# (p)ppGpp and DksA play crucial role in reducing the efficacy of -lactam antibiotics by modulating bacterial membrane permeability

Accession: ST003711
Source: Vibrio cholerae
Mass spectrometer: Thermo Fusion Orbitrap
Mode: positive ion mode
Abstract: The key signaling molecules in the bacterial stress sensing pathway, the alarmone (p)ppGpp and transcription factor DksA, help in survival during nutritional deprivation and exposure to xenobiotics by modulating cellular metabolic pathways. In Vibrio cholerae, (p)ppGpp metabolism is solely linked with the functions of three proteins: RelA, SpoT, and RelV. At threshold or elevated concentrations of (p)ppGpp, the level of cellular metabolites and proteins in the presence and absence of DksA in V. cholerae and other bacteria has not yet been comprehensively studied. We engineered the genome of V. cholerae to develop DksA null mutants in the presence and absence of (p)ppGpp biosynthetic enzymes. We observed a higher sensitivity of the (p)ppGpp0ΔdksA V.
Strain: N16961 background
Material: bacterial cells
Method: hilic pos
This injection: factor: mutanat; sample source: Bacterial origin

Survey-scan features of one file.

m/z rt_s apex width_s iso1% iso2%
440.7227 285 1.3e4 27 - -
274.8862 285 1.1e4 27 - -
505.1836 285 1.0e4 51 - -
818.3594 285 9.9e3 154 - -
589.9259 285 9.8e3 16 - -
384.7618 285 9.2e3 30 - -
722.5097 285 9.1e3 48 - -
458.6942 285 8.2e3 23 - -
516.6527 285 8.2e3 23 - -
394.8922 285 8.2e3 16 - -
500.7727 285 8.0e3 14 - -
324.0595 285 8.0e3 21 - -
486.7964 285 7.9e3 14 - -
442.7202 285 7.7e3 25 - -
538.7470 285 7.0e3 21 - -
368.7878 285 6.4e3 23 - -
310.8296 285 6.4e3 21 - -
307.0844 285 6.1e3 18 - -
634.6613 285 5.9e3 20 - -
665.8561 285 5.8e3 11 - -
544.7547 285 5.8e3 12 - -
574.6114 285 5.0e3 12 - -
391.8119 285 4.8e3 12 - -
764.3488 285 4.4e3 14 - -
268.8782 287 5.1e4 27 - -
306.8341 287 4.9e4 27 - -
350.9282 287 3.2e4 14 - -
334.9543 287 2.5e4 16 - -
270.8756 287 2.5e4 23 - -
252.9043 287 2.3e4 27 - -
380.0136 287 2.0e4 23 - -
198.0074 287 2.0e4 23 - -
344.0369 287 1.8e4 21 - -
153.0601 287 1.7e4 21 - -
144.0656 287 1.7e4 12 - -
312.9634 287 1.2e4 18 - -
514.6553 287 1.1e4 23 - -
200.9537 287 1.1e4 21 - -
484.7987 287 1.0e4 16 - -
286.1032 287 1.0e4 20 - -
502.2437 287 8.4e3 154 - -
591.9237 287 7.9e3 11 - -
111.0554 287 7.4e3 204 - -
462.0636 287 7.3e3 18 - -
426.8402 287 6.9e3 14 - -
366.8919 287 6.9e3 11 - -
522.7730 287 6.8e3 14 - -
708.5939 287 6.0e3 23 - -
498.6814 287 5.7e3 18 - -
386.8960 287 5.6e3 11 - -
662.5200 287 5.5e3 11 - -
272.8736 287 5.4e3 11 - -
166.0724 287 5.3e3 14 - -
118.1227 287 5.3e3 11 - -
785.2780 287 5.2e3 16 - -
219.0765 287 4.5e3 14 - -
178.9717 289 5.5e4 16 - -
380.7668 289 2.8e4 27 - -
372.9102 289 2.4e4 14 - -
388.8841 289 2.4e4 18 - -
366.7902 289 2.1e4 27 - -
543.8527 289 1.8e4 21 - -
292.8576 289 1.7e4 23 - -
529.8759 289 1.4e4 23 - -
446.8427 289 1.2e4 14 - -
410.8659 289 1.0e4 16 - -
254.9016 289 8.4e3 23 - -
381.2174 289 7.6e3 138 - -
390.8822 289 7.5e3 11 - -
352.9264 289 7.2e3 7 - -
549.4880 289 6.3e3 21 - -
318.9805 289 5.9e3 9 - -
422.7515 289 5.9e3 23 - -
553.9677 289 5.9e3 12 - -
621.7800 289 5.7e3 18 - -
663.8584 289 5.7e3 12 - -
528.6320 289 4.5e3 11 - -
232.9015 291 6.4e4 25 - -
216.9276 291 4.2e4 27 - -
545.8499 291 2.3e4 21 - -
605.1467 291 1.9e4 18 - -
527.8787 291 1.5e4 21 - -
456.6967 291 1.3e4 28 - -
454.6994 291 1.2e4 27 - -
462.8167 291 1.2e4 20 - -
551.9701 291 9.9e3 18 - -
839.2889 291 9.9e3 25 - -
182.1176 291 8.5e3 23 - -
723.8146 291 7.5e3 16 - -
469.9201 291 7.4e3 20 - -
603.8087 291 7.0e3 20 - -
560.7289 291 6.9e3 14 - -
647.8847 291 6.7e3 18 - -
573.9522 291 5.9e3 14 - -
302.1500 291 5.7e3 11 - -
532.0004 291 5.2e3 21 - -
300.1919 291 4.9e3 27 - -
360.0108 292 5.2e4 21 - -
738.5283 292 2.5e4 14 34 -
478.0375 292 1.7e4 18 - -
